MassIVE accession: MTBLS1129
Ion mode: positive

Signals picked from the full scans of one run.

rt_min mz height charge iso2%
0.33 750.788 2.8e4 - -
0.33 682.801 2.8e4 - -
0.33 494.977 2.8e4 - -
0.33 200.042 2.7e4 1 -
0.33 650.854 2.4e4 - -
0.33 578.937 2.3e4 - -
0.33 802.803 2.3e4 - -
0.33 362.928 2.3e4 - -
0.33 718.840 2.2e4 - -
0.33 818.777 2.2e4 - -
0.33 106.950 1.9e4 - -
0.33 326.888 1.8e4 - -
0.33 630.953 1.6e4 - -
0.33 870.793 1.5e4 - -
0.33 480.838 1.5e4 - -
0.33 786.829 1.4e4 - -
0.33 374.975 1.3e4 - -
0.33 510.950 1.2e4 - -
0.33 310.915 1.0e4 - -
0.33 566.893 1.0e4 - -
0.33 396.875 9.9e3 - -
0.33 351.993 9.5e3 - -
0.33 355.060 9.1e3 - -
0.33 361.001 9.0e3 - -
0.33 124.922 8.6e3 - -
0.33 646.926 8.1e3 - -
0.33 426.989 7.4e3 - -
0.33 291.014 6.9e3 - -
0.33 564.966 6.9e3 - -
0.33 367.963 6.7e3 - -
0.33 555.956 6.1e3 - -
0.33 336.845 5.9e3 - -
0.33 90.976 5.5e3 - -
0.33 524.837 4.5e3 - -
0.33 336.019 4.5e3 - -
0.33 580.938 4.5e3 - -
0.33 188.175 4.4e3 - -
0.33 380.902 4.1e3 - -
0.34 494.813 2.4e4 - -
0.34 371.032 1.9e4 - -
0.34 387.008 1.6e4 - -
0.34 276.872 1.3e4 - -
0.34 491.891 8.8e3 - -
0.34 239.921 2.3e4 - -
0.34 193.000 1.5e4 - -
0.34 165.987 1.4e4 - -
0.34 213.076 1.2e4 - -
0.34 197.101 1.1e4 - -
0.34 150.014 8.1e3 - -
0.34 179.090 7.2e3 - -
0.35 280.095 3.1e4 - -
0.35 180.904 1.4e4 - -
0.35 196.877 1.0e4 - -
0.35 177.023 9.8e3 - -
0.35 156.077 3.0e4 - -
0.35 158.092 2.5e4 - -
0.35 110.071 1.9e4 - -
0.35 169.985 1.4e4 - -
0.35 169.058 1.1e4 - -
0.35 353.054 8.1e3 - -
0.35 151.048 7.8e3 - -
0.35 189.134 7.2e3 - -
0.35 263.015 6.9e3 - -
0.35 369.057 6.9e3 - -
0.35 201.964 5.8e3 - -
0.35 333.177 5.4e3 - -
0.35 290.145 4.6e3 - -
0.35 155.043 4.5e3 - -
0.35 157.108 4.4e3 - -
0.36 192.025 1.1e4 - -
0.36 291.131 1.1e4 - -
0.36 305.001 9.3e3 - -
0.36 326.013 9.3e3 - -
0.36 332.989 7.8e3 - -
0.36 320.976 7.7e3 - -
0.36 124.999 5.3e3 - -
0.36 341.988 5.3e3 - -
0.36 304.162 5.1e3 - -
0.36 321.925 4.7e3 - -
0.36 241.032 3.0e4 - -
0.36 283.020 2.7e4 - -
0.36 159.076 2.5e4 - -
0.36 257.003 1.3e4 - -
0.36 84.044 1.2e4 - -
0.36 221.187 1.1e4 - -
0.36 235.021 8.9e3 - -
0.36 276.157 6.8e3 - -
0.36 298.995 6.7e3 - -
0.36 102.055 5.1e3 - -
0.36 383.080 4.5e3 - -
0.36 290.965 4.3e3 - -
0.37 382.078 7.5e3 - -
0.37 324.047 5.7e3 - -
0.37 485.065 4.0e3 - -
0.37 261.038 3.9e3 - -
0.37 214.091 3.2e4 1 -
0.37 112.999 1.0e4 - -
0.37 114.066 8.5e3 - -
0.37 370.073 8.2e3 - -
0.37 320.230 4.7e3 - -
0.37 249.155 4.0e3 - -
0.38 90.055 3.6e4 - -
0.38 146.117 3.3e4 - -
0.38 543.134 2.6e4 1 8
0.38 465.052 2.1e4 - -
0.38 332.097 1.2e4 - -
0.38 274.093 7.8e3 - -
0.38 471.061 6.8e3 - -
0.38 487.033 6.5e3 - -
0.38 689.213 1.8e4 1 6
0.38 102.091 1.2e4 - -
0.38 298.054 8.1e3 - -
0.38 244.078 7.6e3 - -
0.38 369.251 7.0e3 - -
0.38 329.196 5.5e3 1 -
0.39 517.265 2.3e4 1 -
0.39 360.225 1.4e4 - -
0.39 345.215 1.4e4 - -
0.39 851.267 1.1e4 1 -
0.39 247.202 9.4e3 - -
0.39 343.210 7.5e3 - -
0.39 705.190 6.1e3 1 -
0.39 374.218 5.5e3 - -
0.39 228.978 4.6e3 - -
0.39 358.701 4.1e3 2 -
0.40 160.134 3.5e4 1 -
0.40 361.185 3.1e4 1 24
0.40 348.072 2.3e4 - -
0.40 188.127 1.7e4 - -
0.40 277.103 1.7e4 - -
0.40 346.041 1.3e4 - -
0.40 112.050 1.3e4 - -
0.40 125.070 1.1e4 - -
0.40 324.057 8.1e3 - -
0.40 263.018 6.5e3 - -
0.40 375.223 6.1e3 1 -
0.40 373.220 5.7e3 - -
0.40 461.274 5.4e3 - -
0.40 272.173 5.4e3 - -
0.40 362.013 5.3e3 - -
0.40 314.086 5.0e3 - -
0.40 152.057 5.0e3 - -
0.40 428.289 4.8e3 - -
0.40 299.087 4.2e3 - -
0.40 189.129 4.1e3 - -
0.40 136.062 3.9e3 - -
0.40 327.070 1.4e4 - -
0.40 174.148 6.7e3 - -
0.40 246.090 4.7e3 - -
0.40 172.133 4.6e3 - -
0.40 186.112 4.2e3 - -
0.41 136.932 1.6e4 - -
0.41 316.994 5.7e3 - -
0.41 223.965 3.9e3 - -
0.41 172.957 3.9e3 - -
0.42 161.980 5.0e3 1 -
0.43 236.073 1.6e4 - -
0.43 265.023 1.3e4 - -
0.43 193.931 6.0e3 - -
0.43 218.151 5.5e3 - -
0.43 147.113 4.4e3 - -
0.46 195.968 1.9e4 - -
0.46 156.042 6.4e3 - -
0.47 232.013 5.0e3 - -
0.48 141.002 5.8e3 - -
0.51 214.918 1.2e4 - -
0.51 273.955 7.5e3 - -
0.51 123.040 5.8e3 - -
0.51 255.003 4.2e3 - -
0.52 255.945 4.4e3 - -
0.52 316.054 3.0e4 - -
0.52 88.954 2.3e4 - -
0.52 77.039 1.2e4 - -
0.52 280.096 9.0e3 - -
0.52 88.023 7.9e3 - -
0.52 151.036 5.8e3 - -
0.53 277.103 1.7e4 - -
0.53 140.067 4.4e3 - -
0.53 169.046 3.9e3 - -
0.53 125.071 1.3e4 - -
0.53 202.038 1.1e4 - -
0.53 152.056 7.2e3 - -
0.53 160.133 5.7e3 - -
0.54 259.134 1.0e4 2 -
0.54 196.986 6.2e3 - -
0.54 434.118 4.2e3 - -
0.54 361.184 2.9e4 1 -
0.54 327.067 1.8e4 1 -
0.54 112.050 1.7e4 - -
0.54 113.034 1.5e4 - -
0.54 266.073 1.3e4 - -
0.54 186.113 9.8e3 - -
0.54 517.262 6.1e3 1 -
0.54 189.123 5.4e3 - -
0.54 515.145 5.4e3 2 -
0.55 192.159 2.8e4 1 -
0.55 324.060 8.1e3 - -
0.55 346.040 7.2e3 - -
0.55 174.148 4.8e3 - -
0.55 170.012 1.6e4 - -
0.55 110.009 1.3e4 - -
0.55 152.003 1.2e4 - -
0.55 309.049 6.1e3 - -
0.55 362.008 6.0e3 1 -
0.56 188.024 3.6e4 - -
0.56 169.037 2.2e4 - -
0.56 113.963 2.1e4 1 -
0.56 346.997 1.9e4 - -
0.56 237.027 1.2e4 - -
0.56 234.028 1.1e4 - -
0.56 201.006 8.9e3 - -
0.56 110.976 8.4e3 - -
0.56 158.505 7.1e3 - -
0.56 167.511 6.8e3 2 -
0.56 206.034 6.8e3 - -
0.56 136.023 6.8e3 - -
0.56 393.001 6.0e3 - -
0.56 248.065 6.0e3 - -
0.56 377.022 4.1e3 - -
0.56 365.006 3.9e3 - -
0.56 154.035 3.8e3 - -
0.56 302.971 1.1e4 - -
0.56 154.990 7.6e3 - -
0.56 237.992 6.7e3 - -
0.56 320.982 4.1e3 - -
0.57 262.063 3.9e3 - -
0.57 148.043 4.5e3 - -
0.57 96.045 4.4e3 - -
0.58 258.946 7.1e3 - -
0.58 337.057 4.1e3 - -
0.59 317.976 4.0e3 - -
0.59 324.045 1.1e4 - -
0.60 119.035 3.3e4 - -
0.60 137.320 2.3e4 - -
0.60 205.021 1.4e4 1 -
0.60 193.003 1.3e4 - -
0.60 295.066 9.4e3 - -
0.60 357.036 8.8e3 1 -
0.60 117.520 7.2e3 - -
0.60 374.025 6.8e3 - -
0.60 409.000 5.9e3 1 -
0.60 239.009 4.9e3 - -
0.60 311.032 3.9e3 - -
0.61 237.989 1.6e4 - -
0.61 236.973 6.1e3 - -
0.63 422.029 4.8e3 - -
0.64 347.023 4.7e3 - -
0.64 404.016 3.9e3 1 -
0.65 229.155 6.1e3 - -
0.65 290.018 6.9e3 - -
0.67 282.119 8.8e3 - -
0.67 405.207 5.0e3 1 -
0.68 405.211 5.4e3 1 -
0.68 236.992 3.2e4 1 -
0.68 136.014 1.8e4 - -
0.68 158.154 1.0e4 - -
0.68 250.025 7.0e3 - -
0.68 255.003 6.9e3 - -
0.68 278.020 4.5e3 - -
0.69 130.050 1.7e4 - -
0.69 273.041 8.8e3 - -
0.69 296.030 6.3e3 1 -
0.69 279.092 5.9e3 - -
0.69 257.059 4.3e3 - -
0.69 269.529 4.1e3 - -
0.70 223.032 7.3e3 2 -
0.70 232.013 6.5e3 - -
0.70 320.946 5.8e3 - -
0.70 349.070 6.9e3 1 -
0.70 241.156 4.0e3 1 -
0.73 141.958 2.0e4 - -
0.73 139.988 4.2e3 - -
0.73 227.069 4.1e3 - -
0.73 422.028 4.0e3 - -
0.78 220.023 7.8e3 - -
0.78 255.003 4.7e3 - -
0.78 173.000 4.1e3 - -
0.79 206.048 2.3e4 1 6
0.80 236.073 1.3e4 - -
0.81 279.096 5.5e3 - -
0.81 412.983 5.8e3 - -
0.82 118.123 6.5e3 - -
0.82 258.130 4.4e3 - -
0.83 181.025 6.5e3 - -
0.83 412.979 5.7e3 - -
0.83 388.066 5.2e3 - -
0.83 152.056 3.6e4 - -
0.83 364.065 6.2e3 - -
0.83 347.039 6.2e3 - -
0.84 346.018 7.5e3 - -
0.84 380.996 5.1e3 - -
0.84 192.008 4.4e3 - -
0.84 180.540 3.9e3 - -
0.84 113.034 2.3e4 - -
0.84 171.534 1.3e4 - -
0.84 313.051 1.2e4 1 18
0.84 196.987 4.0e3 - -
0.85 162.529 7.8e3 - -
0.85 227.075 4.1e3 - -
0.85 251.084 6.3e3 - -
0.85 210.020 4.5e3 1 -
0.86 464.096 9.3e3 1 -
0.87 121.064 5.3e3 - -
0.87 95.049 2.2e4 1 -
0.87 91.054 1.9e4 1 -
0.87 283.024 1.1e4 - -
0.87 204.062 1.0e4 - -
0.87 401.102 8.5e3 - -
0.87 349.988 6.8e3 1 -
0.87 258.130 4.1e3 - -
0.88 317.998 8.7e3 1 8
0.88 220.026 1.0e4 - -
0.92 189.007 6.6e3 - -
0.92 216.053 1.7e4 - -
0.93 132.102 1.5e4 1 -
0.93 86.096 1.2e4 1 -
0.93 279.092 7.4e3 - -
0.93 322.076 7.4e3 - -
0.93 344.057 6.2e3 1 -
0.93 360.024 5.4e3 - -
0.93 300.007 4.1e3 - -
0.96 257.979 1.1e4 - -
0.97 158.027 2.3e4 - -
0.97 118.123 6.5e3 - -
0.97 255.003 4.3e3 - -
0.97 130.017 4.1e3 - -
0.97 236.070 1.7e4 - -
0.98 176.038 1.5e4 - -
1.00 234.065 8.3e3 1 -
1.00 229.087 6.5e3 - -
1.01 86.097 2.6e4 1 -
1.01 301.143 1.6e4 - -
1.01 347.149 1.5e4 1 -
1.01 432.239 1.1e4 - -
1.01 319.153 1.0e4 - -
1.01 470.184 9.3e3 - -
1.01 300.007 9.0e3 - -
1.01 399.111 6.9e3 - -
1.01 292.080 6.4e3 - -
1.01 360.181 6.4e3 1 -
1.01 364.138 5.2e3 - -
1.01 268.020 4.3e3 - -
1.01 275.090 1.2e4 - -
1.01 359.042 6.5e3 - -
1.01 200.077 6.4e3 - -
1.01 327.054 5.9e3 - -
1.01 292.083 5.9e3 - -
1.01 232.029 4.4e3 - -
1.02 316.054 3.3e4 - -
1.02 362.888 2.6e4 - -
1.02 88.952 1.9e4 - -
1.02 198.940 1.5e4 - -
1.02 77.039 1.4e4 - -
1.02 88.023 1.1e4 - -
1.02 231.910 9.3e3 - -
1.02 280.096 8.3e3 - -
1.02 151.034 7.5e3 - -
1.02 252.038 5.7e3 - -
1.02 428.004 4.2e3 - -
1.03 318.018 4.3e3 1 -
1.04 385.129 5.0e3 - -
1.05 307.085 7.1e3 2 -
1.05 165.046 4.2e3 - -
1.06 339.079 4.0e3 - -
1.07 236.073 1.9e4 - -
1.08 220.026 1.1e4 - -
1.08 254.997 4.5e3 - -
1.11 159.968 1.4e4 - -
1.16 231.907 4.0e3 - -
1.18 130.967 1.1e4 - -
1.18 184.003 4.0e3 - -
1.19 231.910 3.9e3 - -
1.20 236.070 2.2e4 - -
1.22 272.936 4.3e3 - -
1.23 272.933 4.0e3 - -
1.26 272.936 4.2e3 - -
1.27 136.062 2.1e4 1 -
1.27 290.086 1.2e4 - -
1.28 236.070 2.1e4 - -
1.28 158.961 6.1e3 - -
1.28 185.560 4.3e3 - -
1.28 231.907 4.3e3 - -
1.29 348.069 8.3e3 1 -
1.29 279.092 5.4e3 - -
1.31 218.151 9.8e3 - -
1.35 231.910 4.6e3 - -
1.36 239.969 3.9e3 - -
1.36 236.073 2.3e4 - -
1.37 220.023 1.2e4 - -
1.39 236.070 2.3e4 - -
1.39 289.927 6.9e3 - -
1.39 274.965 4.9e3 - -
1.41 239.966 4.7e3 - -
1.41 357.078 3.8e3 - -
1.44 322.054 4.8e3 - -
1.44 258.130 4.4e3 - -
1.48 306.081 1.9e4 - -
1.48 258.130 4.2e3 - -
1.48 284.099 1.3e4 - -
1.48 308.046 9.9e3 - -
